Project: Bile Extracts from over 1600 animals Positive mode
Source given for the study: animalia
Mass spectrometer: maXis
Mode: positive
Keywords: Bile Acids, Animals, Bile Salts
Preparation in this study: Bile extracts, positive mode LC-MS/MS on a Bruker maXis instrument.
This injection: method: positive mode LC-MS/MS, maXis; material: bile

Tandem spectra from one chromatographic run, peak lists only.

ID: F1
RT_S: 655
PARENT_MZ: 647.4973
# Mass, norm. int.
158.9644, 34
226.9510, 22
279.1560, 999
280.1597, 147
647.5016, 276
$$$$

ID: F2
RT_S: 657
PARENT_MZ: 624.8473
# Mass, norm. int.
148.0392, 42
158.9264, 78
158.9637, 171
185.9249, 46
200.9544, 247
208.9641, 43
216.8959, 45
216.9247, 135
217.0306, 50
218.9143, 84
226.9491, 390
235.0021, 42
247.9447, 42
266.2772, 42
286.9948, 90
287.9558, 65
291.9696, 43
336.9167, 68
340.3485, 130
393.9558, 41
404.7171, 48
477.8948, 64
477.9995, 67
516.0081, 39
539.9991, 114
540.9756, 39
558.0096, 80
621.9218, 93
622.0326, 999
622.7545, 59
622.9919, 138
623.0271, 155
$$$$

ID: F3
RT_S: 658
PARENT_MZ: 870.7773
# Mass, norm. int.
158.9656, 167
179.0649, 35
200.9539, 57
216.9301, 52
218.9102, 34
226.9505, 999
227.9288, 46
255.9779, 34
260.0318, 35
270.9646, 64
294.9374, 112
326.8893, 41
328.0395, 34
336.9356, 64
340.9288, 33
362.9269, 202
404.9160, 47
421.8936, 34
430.9160, 121
431.9115, 45
474.9324, 40
498.8967, 86
584.8958, 34
702.8855, 32
868.6957, 63
$$$$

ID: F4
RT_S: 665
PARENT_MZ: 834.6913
# Mass, norm. int.
158.9658, 82
226.8910, 33
226.9510, 999
227.9529, 22
264.2723, 36
270.9775, 33
294.9365, 91
362.8780, 30
362.9247, 218
430.9093, 147
498.9019, 22
708.5164, 25
766.5863, 22
834.6896, 175
$$$$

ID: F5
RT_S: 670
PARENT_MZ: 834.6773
# Mass, norm. int.
134.9997, 36
158.9649, 190
200.9841, 25
218.9265, 24
226.9531, 999
294.9380, 95
362.8257, 26
362.9265, 236
430.8779, 58
430.9201, 191
498.8824, 35
566.8658, 24
649.5272, 20
685.4238, 22
707.5110, 30
766.5784, 29
834.6807, 116
$$$$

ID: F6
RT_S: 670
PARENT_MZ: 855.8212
# Mass, norm. int.
158.9620, 229
174.9413, 54
176.0705, 78
200.9562, 75
204.0531, 53
226.0256, 56
226.9502, 999
227.9604, 54
243.9246, 96
243.9416, 107
244.9813, 74
264.2715, 54
270.9833, 55
294.9178, 75
310.9247, 104
311.0076, 83
311.9241, 59
312.0399, 67
315.0066, 61
327.0320, 61
336.9333, 52
344.2241, 50
362.8888, 64
362.9244, 121
378.8558, 59
378.9185, 207
379.9208, 105
430.8948, 77
446.9002, 70
447.8975, 118
448.9265, 75
514.9007, 49
599.4977, 53
791.5782, 57
851.6646, 71
852.6902, 99
$$$$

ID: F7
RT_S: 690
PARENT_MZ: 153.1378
# Mass, norm. int.
96.0808, 61
98.0933, 66
125.0851, 51
125.1092, 132
153.1366, 999
$$$$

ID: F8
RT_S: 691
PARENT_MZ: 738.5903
# Mass, norm. int.
122.9666, 43
158.9666, 192
200.9581, 50
226.8827, 38
226.9497, 999
265.9687, 43
270.9741, 93
329.2484, 46
362.9216, 73
370.2166, 40
390.8937, 39
430.8850, 44
430.9213, 84
670.6091, 778
671.6087, 350
672.6127, 62
707.3515, 43
734.5806, 42
$$$$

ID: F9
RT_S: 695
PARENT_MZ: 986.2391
# Mass, norm. int.
134.9942, 29
158.9592, 53
176.0717, 46
226.0394, 29
226.9547, 376
239.0962, 54
242.9657, 28
270.9742, 60
293.9676, 25
294.9414, 24
295.0785, 25
295.1021, 32
296.1000, 24
299.0579, 43
300.0541, 33
300.0806, 28
301.0617, 27
336.9417, 44
355.0634, 26
356.0460, 22
357.0241, 27
358.0554, 25
359.0368, 38
361.0149, 36
362.9273, 76
404.9125, 23
418.0162, 26
419.0128, 39
430.9138, 94
498.8979, 42
498.9344, 25
503.1116, 34
505.1054, 39
851.6516, 26
852.7318, 23
986.2348, 999
$$$$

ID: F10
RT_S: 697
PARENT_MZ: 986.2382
# Mass, norm. int.
135.0040, 33
158.9647, 36
167.0557, 54
200.9636, 23
226.9476, 242
227.9599, 19
239.0940, 93
240.0930, 55
241.1001, 38
243.9398, 30
270.9749, 31
299.0605, 85
300.0747, 26
301.0582, 50
336.9291, 23
344.9556, 29
352.9019, 20
355.0634, 52
356.0490, 19
357.0506, 29
359.0289, 40
361.0293, 41
362.9286, 66
374.0898, 21
415.0321, 23
416.0275, 19
417.0255, 19
429.0807, 45
430.8857, 31
431.0880, 44
460.8782, 19
498.9014, 34
503.1068, 37
578.9650, 22
983.6159, 26
986.2304, 999
$$$$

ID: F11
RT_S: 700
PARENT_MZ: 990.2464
# Mass, norm. int.
158.9642, 55
226.9533, 238
243.9426, 57
270.9808, 28
294.9353, 55
310.9355, 30
312.0497, 27
362.9236, 45
430.9099, 33
447.8966, 63
474.9403, 28
498.8945, 22
515.8664, 21
985.2341, 49
986.0681, 22
986.2332, 576
986.9034, 32
987.0171, 35
987.0739, 74
987.2381, 999
988.2308, 683
$$$$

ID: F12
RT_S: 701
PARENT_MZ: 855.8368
# Mass, norm. int.
107.9681, 47
135.0077, 64
158.9686, 152
175.0361, 87
200.9544, 84
218.0723, 54
226.9511, 999
243.9453, 208
270.9568, 66
294.9201, 87
294.9425, 158
310.9090, 69
311.0073, 55
312.9729, 63
362.8986, 104
362.9343, 164
379.8798, 50
379.9160, 93
392.9240, 47
430.8985, 67
431.9397, 56
447.8616, 60
447.9074, 59
498.8947, 64
731.4846, 64
790.5736, 57
852.6863, 45
$$$$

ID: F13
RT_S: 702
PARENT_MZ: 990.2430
# Mass, norm. int.
158.9627, 30
226.9498, 137
243.9372, 26
294.9481, 25
336.9183, 21
362.9102, 24
379.9202, 21
430.9068, 52
447.9116, 48
515.8775, 24
985.2284, 30
985.2672, 43
986.2333, 573
987.0544, 58
987.2345, 999
987.9191, 21
988.0318, 37
988.2424, 758
990.2343, 215
$$$$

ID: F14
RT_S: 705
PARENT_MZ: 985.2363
# Mass, norm. int.
158.9708, 22
225.0361, 25
226.0459, 26
226.9528, 66
227.0293, 18
239.0951, 120
240.0923, 56
281.0519, 19
287.0164, 16
299.0170, 20
299.0593, 83
300.0640, 29
301.0587, 39
355.0670, 69
356.0571, 29
357.0298, 18
357.0583, 45
358.9848, 19
359.0273, 43
360.0199, 32
361.0046, 17
361.0254, 26
362.9298, 28
415.0322, 37
416.0355, 33
417.0224, 18
418.0378, 21
429.0941, 54
430.0720, 22
430.0935, 31
430.9161, 28
431.0822, 24
432.0749, 17
505.1096, 31
566.8891, 18
985.2306, 999
$$$$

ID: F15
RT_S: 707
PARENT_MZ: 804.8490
# Mass, norm. int.
158.9660, 94
197.0195, 40
226.9516, 999
227.9451, 46
243.9521, 46
244.9527, 51
254.9739, 38
256.9472, 40
270.9839, 56
294.8092, 32
294.9414, 153
326.9453, 52
362.8416, 35
362.8835, 61
362.9215, 327
394.9372, 34
397.0188, 36
430.8690, 97
430.9181, 126
431.9095, 43
431.9368, 50
441.1509, 33
441.2573, 53
454.9742, 38
460.8496, 34
465.2059, 32
498.8848, 64
566.8571, 56
605.0532, 45
670.5923, 75
702.8586, 36
$$$$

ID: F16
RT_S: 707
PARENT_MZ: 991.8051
# Mass, norm. int.
158.9594, 39
160.0202, 55
226.9513, 366
242.2842, 36
243.9398, 93
270.9796, 48
272.0237, 41
294.9419, 83
310.9716, 39
311.9178, 39
314.9691, 39
362.9294, 143
363.9155, 63
379.9152, 75
422.8938, 38
430.8779, 46
430.9176, 156
431.9079, 65
447.8690, 52
447.9106, 151
448.9105, 41
484.9585, 38
515.8898, 57
516.9587, 39
702.8777, 46
718.8909, 40
744.8724, 36
760.8341, 40
987.0533, 66
987.2237, 696
988.0907, 80
988.2331, 999
989.0869, 91
989.2355, 643
990.0961, 62
990.2314, 563
$$$$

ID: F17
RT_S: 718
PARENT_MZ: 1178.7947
# Mass, norm. int.
158.9612, 167
226.9516, 454
272.9705, 60
294.9384, 170
299.0259, 49
311.0013, 49
362.9332, 356
363.9329, 56
372.8365, 53
430.9184, 999
431.9023, 56
450.9154, 59
474.9442, 64
498.8997, 422
566.8071, 51
566.8923, 529
567.9054, 54
568.9174, 67
634.8506, 342
634.8855, 288
636.8474, 59
672.8350, 53
702.8015, 124
702.8495, 248
770.8062, 93
770.8604, 215
771.8286, 54
771.8774, 53
772.9279, 50
838.8381, 94
906.8298, 61
974.8130, 116
$$$$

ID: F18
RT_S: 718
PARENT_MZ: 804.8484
# Mass, norm. int.
138.9730, 45
158.9649, 178
200.9513, 65
226.9101, 59
226.9524, 999
265.9641, 45
270.9785, 42
294.9330, 89
325.1902, 41
362.9263, 204
395.9063, 43
430.8813, 62
430.9149, 241
450.9351, 35
465.0144, 40
566.9061, 48
634.8782, 45
$$$$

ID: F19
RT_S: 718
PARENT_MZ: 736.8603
# Mass, norm. int.
158.9630, 232
200.9523, 44
226.9507, 999
279.9665, 35
285.9906, 37
294.8604, 36
294.9370, 136
312.0566, 40
362.9273, 238
395.3231, 35
430.8605, 52
430.9165, 150
462.9432, 44
498.9004, 61
566.8911, 46
670.5767, 37
$$$$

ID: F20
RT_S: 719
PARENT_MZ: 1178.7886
# Mass, norm. int.
135.0066, 62
158.9612, 109
226.9520, 421
227.9712, 54
228.9542, 52
294.9038, 59
294.9356, 124
297.9829, 52
362.9261, 609
363.9224, 63
420.8869, 58
430.8211, 72
430.9139, 999
431.0708, 55
431.9288, 123
466.8142, 64
498.8971, 366
499.8981, 72
499.9360, 68
566.8940, 400
567.8896, 103
634.8231, 176
634.8791, 253
635.8611, 65
702.7484, 63
702.7830, 75
702.8586, 215
770.7740, 55
770.8397, 153
771.7923, 75
838.8433, 129
877.8286, 54
900.8831, 55
906.8319, 63
909.3690, 52
$$$$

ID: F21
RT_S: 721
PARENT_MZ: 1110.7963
# Mass, norm. int.
158.9692, 82
200.9506, 53
211.1944, 48
226.9525, 862
227.9450, 58
270.9782, 98
294.9340, 228
296.8835, 49
311.8717, 58
362.8530, 66
362.9299, 614
363.9388, 102
366.9465, 60
429.1090, 53
430.9123, 999
431.9273, 50
432.9133, 74
434.0070, 59
464.8693, 49
496.9333, 53
498.9022, 526
566.8137, 124
566.8827, 330
567.8478, 62
567.8936, 52
569.9520, 53
634.8060, 82
634.8936, 181
635.8772, 73
637.9429, 51
702.8126, 76
702.8660, 224
767.5066, 49
770.8688, 64
905.7088, 48
906.8273, 55
$$$$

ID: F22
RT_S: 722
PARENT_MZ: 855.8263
# Mass, norm. int.
158.9657, 187
174.9584, 78
175.0375, 75
176.0705, 128
200.9587, 55
226.9513, 999
243.9396, 204
264.2668, 76
294.9360, 126
311.8843, 53
311.9250, 54
312.0356, 93
315.0120, 73
362.9068, 141
362.9326, 155
378.9461, 50
379.0460, 47
379.8542, 58
379.9206, 130
380.9619, 50
420.9042, 47
427.1580, 55
430.9105, 184
446.0090, 51
446.8508, 60
447.9017, 106
731.5024, 67
800.8188, 50
$$$$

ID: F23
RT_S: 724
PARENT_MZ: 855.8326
# Mass, norm. int.
137.1313, 42
158.9295, 42
158.9633, 180
200.9442, 104
226.9032, 68
226.9527, 999
243.8775, 51
243.9441, 276
243.9982, 41
244.9803, 63
270.9785, 130
294.9165, 48
294.9458, 47
310.8937, 44
310.9221, 40
311.0044, 48
311.9343, 39
312.0210, 83
314.9993, 44
361.1273, 38
362.9145, 146
378.9194, 43
379.9197, 181
404.9168, 42
430.8614, 47
430.9115, 145
437.3604, 41
447.9041, 186
450.9519, 40
473.8069, 47
498.8640, 41
498.9108, 50
516.8861, 38
519.9658, 46
680.6353, 39
720.6542, 64
$$$$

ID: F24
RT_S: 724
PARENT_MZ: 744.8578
# Mass, norm. int.
124.9910, 47
135.0015, 207
158.9554, 67
174.9606, 43
184.0746, 420
185.0779, 78
200.9552, 999
201.9512, 47
202.9597, 50
202.9953, 49
226.9531, 280
227.9594, 50
243.0369, 41
268.9416, 79
269.9724, 46
270.8536, 41
270.9770, 244
336.9198, 116
406.9418, 44
447.9065, 42
472.9052, 60
$$$$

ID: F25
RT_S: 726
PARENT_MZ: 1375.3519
# Mass, norm. int.
158.9672, 70
226.9515, 262
239.0977, 26
270.9820, 30
299.0501, 27
336.9192, 30
350.2242, 27
355.0598, 42
362.8965, 28
362.9195, 50
374.0800, 37
405.8838, 36
429.0933, 36
430.9191, 86
488.8689, 47
556.8575, 27
651.9018, 36
693.8636, 26
730.1973, 26
760.8364, 35
761.7980, 25
770.8384, 30
812.8624, 30
899.7911, 38
1040.6656, 27
1053.9296, 30
1071.9928, 25
1237.7782, 34
1372.9050, 31
1373.1215, 45
1373.3505, 757
1375.3446, 999
$$$$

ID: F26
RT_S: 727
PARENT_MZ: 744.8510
# Mass, norm. int.
135.0048, 117
158.9641, 97
184.0723, 912
185.0691, 76
200.9531, 999
201.9600, 93
216.9183, 88
226.9545, 292
243.9316, 46
255.9895, 38
268.9467, 72
269.9993, 40
270.9738, 226
294.9478, 52
335.2831, 40
336.9260, 450
338.9295, 41
404.9212, 85
450.0166, 39
472.8596, 55
474.9229, 42
475.1775, 38
481.1660, 45
$$$$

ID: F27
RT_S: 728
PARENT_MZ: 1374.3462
# Mass, norm. int.
140.0733, 23
146.9796, 23
158.9660, 61
167.0618, 25
200.9410, 28
226.9236, 58
226.9524, 238
270.9881, 50
299.0346, 28
300.0447, 30
355.0690, 32
362.9183, 42
371.0964, 33
429.0695, 30
430.9051, 39
472.9164, 23
498.9219, 24
543.0967, 32
556.8831, 34
566.8945, 36
582.8251, 24
659.5547, 25
666.8480, 23
676.8588, 25
692.8308, 41
693.8401, 28
760.7237, 28
762.8198, 25
812.7853, 28
829.8036, 38
915.9083, 24
966.7601, 23
1015.4432, 27
1033.8221, 26
1374.3435, 999
$$$$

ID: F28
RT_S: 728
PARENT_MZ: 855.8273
# Mass, norm. int.
124.8515, 53
134.0026, 51
158.9622, 261
200.9555, 221
216.9229, 104
226.9493, 999
242.9406, 83
243.9438, 220
259.9388, 51
264.2658, 142
292.9021, 83
294.9359, 132
310.9230, 91
311.9249, 147
331.2204, 53
336.9178, 100
362.9243, 204
378.9079, 96
379.9162, 132
380.9092, 53
421.8966, 56
430.8666, 75
430.9102, 120
446.8795, 64
446.9106, 108
447.8979, 217
472.8959, 54
514.9028, 86
515.8994, 56
531.7164, 54
582.8679, 70
583.9009, 55
668.8599, 57
717.4589, 59
720.6016, 56
784.5391, 51
$$$$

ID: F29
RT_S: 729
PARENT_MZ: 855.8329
# Mass, norm. int.
158.9641, 186
174.9504, 46
200.9518, 116
216.9275, 48
218.9264, 55
226.8665, 45
226.9533, 999
227.9613, 45
243.9458, 298
264.2652, 47
283.0134, 56
292.2719, 52
294.9301, 98
310.9318, 135
311.8941, 42
311.9217, 71
336.9285, 124
352.9196, 37
353.0204, 41
362.9265, 169
376.9501, 38
378.9174, 209
379.9075, 97
430.9085, 131
446.8366, 36
446.8777, 78
447.9058, 120
448.9065, 49
457.0284, 38
471.3181, 40
498.8766, 37
607.5068, 53
731.5090, 68
790.5850, 50
$$$$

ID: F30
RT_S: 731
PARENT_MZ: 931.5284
# Mass, norm. int.
158.9698, 32
200.9555, 35
216.9245, 24
226.9530, 171
286.9916, 999
287.9930, 83
289.0006, 25
305.0035, 136
328.0220, 23
465.2314, 27
485.2072, 21
524.8224, 27
647.2452, 23
931.5246, 349
$$$$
